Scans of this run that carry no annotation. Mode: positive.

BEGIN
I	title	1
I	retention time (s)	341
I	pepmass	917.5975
#mz, Relative intensity
544.3365, 67
522.3514, 62
485.2528, 29
482.3534, 100
481.3484, 22
480.3022, 48
462.2916, 23
439.2884, 23
438.2931, 33
339.2733, 34
END

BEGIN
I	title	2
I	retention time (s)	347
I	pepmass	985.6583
#mz, Relative intensity
545.3256, 5
544.3304, 4
524.3574, 5
523.3522, 34
522.3495, 100
508.3654, 4
504.3380, 10
464.3031, 7
339.2751, 5
184.0510, 10
END

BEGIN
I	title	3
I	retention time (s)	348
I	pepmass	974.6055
#mz, Relative intensity
725.5480, 31
704.5784, 21
523.3470, 29
522.3463, 22
510.3469, 26
509.3770, 25
508.3711, 52
465.3134, 33
464.3060, 100
421.2219, 21
END

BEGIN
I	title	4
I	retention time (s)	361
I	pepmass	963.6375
#mz, Relative intensity
726.5513, 7
725.5537, 8
484.3235, 12
483.3209, 24
482.3182, 100
464.3020, 29
421.2641, 7
342.2954, 12
341.2925, 13
184.0495, 11
END

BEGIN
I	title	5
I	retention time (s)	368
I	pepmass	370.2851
#mz, Relative intensity
368.4137, 24
325.3144, 24
324.3162, 100
240.0285, 13
165.0905, 13
133.0737, 14
121.0324, 20
96.0395, 12
95.0482, 15
85.0536, 16
END

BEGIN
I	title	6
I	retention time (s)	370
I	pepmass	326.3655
#mz, Relative intensity
326.3654, 100
276.1982, 6
258.8492, 5
205.0210, 5
190.0159, 5
187.2009, 9
186.1977, 48
184.1813, 5
117.0383, 6
80.0240, 5
END

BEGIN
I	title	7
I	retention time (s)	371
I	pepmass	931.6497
#mz, Relative intensity
725.5687, 16
663.4333, 14
468.3256, 12
467.3232, 22
466.3234, 100
448.3079, 14
313.3153, 10
294.3007, 13
270.2964, 36
184.0487, 21
END

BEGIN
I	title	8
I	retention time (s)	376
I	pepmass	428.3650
#mz, Relative intensity
428.3698, 10
312.2869, 8
311.2816, 100
297.2673, 8
270.2681, 11
165.0626, 28
127.0467, 7
111.0441, 7
109.0679, 13
84.9896, 13
END

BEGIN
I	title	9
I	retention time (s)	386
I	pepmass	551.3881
#mz, Relative intensity
551.3851, 24
549.4689, 15
440.2633, 20
439.2590, 58
393.2542, 16
327.1297, 100
281.1134, 20
270.2676, 15
219.1552, 15
214.9972, 61
END

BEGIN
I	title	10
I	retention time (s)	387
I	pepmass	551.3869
#mz, Relative intensity
551.3846, 21
548.4615, 12
441.2672, 12
440.2589, 19
439.3015, 20
439.2590, 57
327.1285, 100
215.9998, 32
214.9960, 93
184.0451, 12
END

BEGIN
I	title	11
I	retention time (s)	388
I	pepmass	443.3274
#mz, Relative intensity
443.3282, 100
384.1706, 8
343.2808, 8
316.3066, 14
311.2789, 35
299.2986, 9
298.3003, 14
185.0579, 9
171.1108, 29
108.9980, 9
END

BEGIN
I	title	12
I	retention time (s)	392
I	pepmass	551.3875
#mz, Relative intensity
551.3879, 30
549.4164, 7
440.2602, 30
439.2609, 63
328.1324, 27
327.1288, 100
215.9986, 19
214.9955, 92
184.0506, 14
119.0539, 10
END

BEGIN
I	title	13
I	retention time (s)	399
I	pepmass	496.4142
#mz, Relative intensity
494.5573, 94
420.3124, 20
341.3486, 17
340.3442, 58
323.3350, 45
322.3336, 100
201.1592, 13
133.0555, 20
131.0332, 12
89.0230, 23
END

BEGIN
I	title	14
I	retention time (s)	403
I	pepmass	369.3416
#mz, Relative intensity
203.1588, 73
161.1075, 100
149.1081, 67
147.0860, 54
133.0681, 67
119.0515, 72
109.0692, 69
107.0507, 68
105.0361, 56
91.0194, 73
END

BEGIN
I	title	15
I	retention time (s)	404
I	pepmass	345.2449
#mz, Relative intensity
283.2407, 11
246.0789, 13
242.2250, 13
212.2163, 100
196.0961, 12
183.1561, 11
164.0908, 12
137.0437, 12
136.0701, 12
123.0574, 14
END

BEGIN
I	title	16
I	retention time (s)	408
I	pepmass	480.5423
#mz, Relative intensity
480.5409, 100
444.6566, 8
425.3282, 6
340.2964, 6
290.6899, 6
282.3212, 6
256.2426, 16
197.1065, 6
173.1103, 7
154.9828, 6
END

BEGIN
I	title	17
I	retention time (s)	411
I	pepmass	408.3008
#mz, Relative intensity
266.1595, 24
251.1641, 18
250.1596, 100
242.1744, 20
222.0912, 46
178.0972, 22
164.0781, 17
149.0701, 28
121.0819, 24
121.0681, 26
END

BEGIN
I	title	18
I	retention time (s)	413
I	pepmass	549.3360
#mz, Relative intensity
549.3339, 45
489.3218, 38
439.2596, 87
437.2050, 49
375.3684, 33
328.1277, 33
327.1277, 99
214.9957, 100
174.9986, 72
147.0010, 31
END

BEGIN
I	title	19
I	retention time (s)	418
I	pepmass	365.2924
#mz, Relative intensity
310.1007, 23
299.1538, 25
265.0759, 28
161.1371, 25
151.0039, 24
149.9955, 35
148.9968, 100
110.0263, 26
109.0687, 25
91.0223, 24
END

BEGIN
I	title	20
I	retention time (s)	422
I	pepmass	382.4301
#mz, Relative intensity
382.4293, 100
352.3046, 6
288.1634, 7
287.1125, 11
242.2669, 12
161.0687, 7
130.1312, 8
121.0703, 7
109.0684, 41
64.9785, 8
END

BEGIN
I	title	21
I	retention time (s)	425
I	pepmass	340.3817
#mz, Relative intensity
340.3810, 100
338.3295, 16
324.3337, 6
313.3225, 7
264.2541, 7
212.8548, 6
175.9287, 7
134.0619, 8
111.0462, 7
86.0230, 6
END

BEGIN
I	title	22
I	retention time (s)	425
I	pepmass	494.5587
#mz, Relative intensity
494.5562, 100
492.5409, 11
477.3688, 9
441.2148, 8
307.0960, 19
283.2439, 7
271.3300, 9
251.0342, 16
219.1487, 10
102.0575, 7
END

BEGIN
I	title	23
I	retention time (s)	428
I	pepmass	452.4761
#mz, Relative intensity
452.4761, 100
256.2455, 13
229.2178, 11
228.2105, 11
200.1790, 26
199.1593, 7
187.0110, 13
130.0813, 8
109.0747, 8
85.0647, 8
END

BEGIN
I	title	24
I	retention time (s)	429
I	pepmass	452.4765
#mz, Relative intensity
452.4743, 100
312.2714, 7
293.8680, 7
229.2157, 12
228.2111, 22
200.1765, 24
187.0122, 7
117.0621, 7
86.0674, 7
82.0273, 7
END

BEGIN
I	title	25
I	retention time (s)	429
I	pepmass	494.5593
#mz, Relative intensity
494.5573, 100
492.5423, 10
479.9700, 8
433.4023, 7
308.0943, 11
307.0918, 9
251.0239, 10
242.2277, 14
228.2204, 7
181.0366, 8
END

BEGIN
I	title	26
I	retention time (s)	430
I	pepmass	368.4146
#mz, Relative intensity
368.4149, 100
326.3239, 15
196.0961, 15
189.0936, 14
147.0903, 19
133.0688, 14
124.9687, 14
105.0331, 23
95.0463, 14
88.0398, 15
END

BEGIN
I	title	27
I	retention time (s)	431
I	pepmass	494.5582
#mz, Relative intensity
494.5584, 100
492.5396, 16
448.7112, 6
307.0944, 9
290.2732, 7
270.2990, 10
252.7286, 6
242.2291, 6
197.0578, 6
102.0608, 7
END

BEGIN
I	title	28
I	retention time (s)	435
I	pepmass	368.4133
#mz, Relative intensity
368.4144, 100
366.4223, 9
259.2237, 11
175.1226, 8
161.1016, 8
133.0738, 7
133.0417, 7
121.0704, 9
95.0638, 8
95.0463, 8
END

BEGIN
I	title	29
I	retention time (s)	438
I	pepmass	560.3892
#mz, Relative intensity
560.3854, 100
558.3740, 14
501.3621, 17
500.3689, 18
448.2558, 23
389.2423, 13
336.1341, 14
236.1080, 21
208.1132, 15
197.0574, 37
END

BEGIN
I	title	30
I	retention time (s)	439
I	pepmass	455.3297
#mz, Relative intensity
453.4719, 33
452.5122, 28
452.4731, 37
246.0849, 100
228.2146, 14
210.1113, 10
167.0304, 10
153.0257, 27
134.0713, 10
125.0291, 18
END

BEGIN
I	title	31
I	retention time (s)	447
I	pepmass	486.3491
#mz, Relative intensity
486.3492, 100
417.2457, 12
375.2256, 21
374.2188, 42
361.1860, 23
305.1144, 19
282.9795, 11
262.0857, 34
209.0574, 10
100.9135, 10
END

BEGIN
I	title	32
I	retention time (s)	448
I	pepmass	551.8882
#mz, Relative intensity
337.2536, 18
307.2489, 25
243.1266, 18
225.0992, 20
221.1213, 40
177.0884, 31
166.0644, 27
133.0548, 100
111.0420, 20
89.0204, 66
END

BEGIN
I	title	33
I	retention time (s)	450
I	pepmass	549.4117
#mz, Relative intensity
210.0930, 100
188.0804, 39
177.0888, 61
165.0676, 37
163.0887, 48
161.0930, 37
144.0464, 45
124.0522, 36
113.0247, 35
85.0236, 38
END

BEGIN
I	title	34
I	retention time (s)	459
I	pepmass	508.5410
#mz, Relative intensity
508.5395, 100
506.5541, 11
376.2118, 9
284.2795, 11
257.2528, 9
256.2437, 20
161.0463, 10
150.9868, 11
140.1100, 8
100.0446, 7
END

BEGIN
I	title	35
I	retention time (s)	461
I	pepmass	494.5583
#mz, Relative intensity
494.5607, 100
492.5471, 7
293.1596, 6
288.9168, 6
242.2680, 5
189.1045, 6
169.0019, 5
149.1016, 5
109.0334, 6
104.0723, 6
END

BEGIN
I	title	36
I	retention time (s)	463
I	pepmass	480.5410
#mz, Relative intensity
480.5428, 100
441.2878, 12
338.1154, 12
275.1152, 11
254.2634, 11
229.1339, 12
206.2410, 15
165.0980, 13
140.0391, 13
124.9662, 13
END

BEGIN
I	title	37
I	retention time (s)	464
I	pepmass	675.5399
#mz, Relative intensity
327.2144, 10
263.2141, 11
227.0980, 10
185.0489, 12
184.0505, 100
184.0205, 16
177.0589, 9
125.0529, 11
124.9662, 17
106.0267, 11
END

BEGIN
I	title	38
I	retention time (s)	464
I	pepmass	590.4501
#mz, Relative intensity
590.4447, 38
531.3151, 19
313.1743, 15
276.1021, 16
249.9168, 14
213.0547, 14
184.0456, 64
152.9792, 16
124.9711, 17
104.0718, 100
END

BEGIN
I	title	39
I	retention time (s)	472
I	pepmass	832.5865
#mz, Relative intensity
832.5772, 14
526.8573, 14
478.3638, 13
473.1926, 14
465.3359, 16
363.0573, 14
185.1066, 13
184.0490, 100
136.0491, 13
71.1033, 13
END

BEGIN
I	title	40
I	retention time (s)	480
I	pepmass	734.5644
#mz, Relative intensity
691.3430, 11
611.0126, 11
606.3386, 12
583.2427, 11
277.0615, 14
249.1416, 11
242.9700, 12
184.0508, 100
163.0482, 12
157.1040, 11
END

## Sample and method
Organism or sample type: Homo sapiens
MS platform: maXis
This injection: method: C18 reversed-phase, positive ESI, maXis qTOF; material: sputum
Project: Cross Sectional CF Sputum Samples
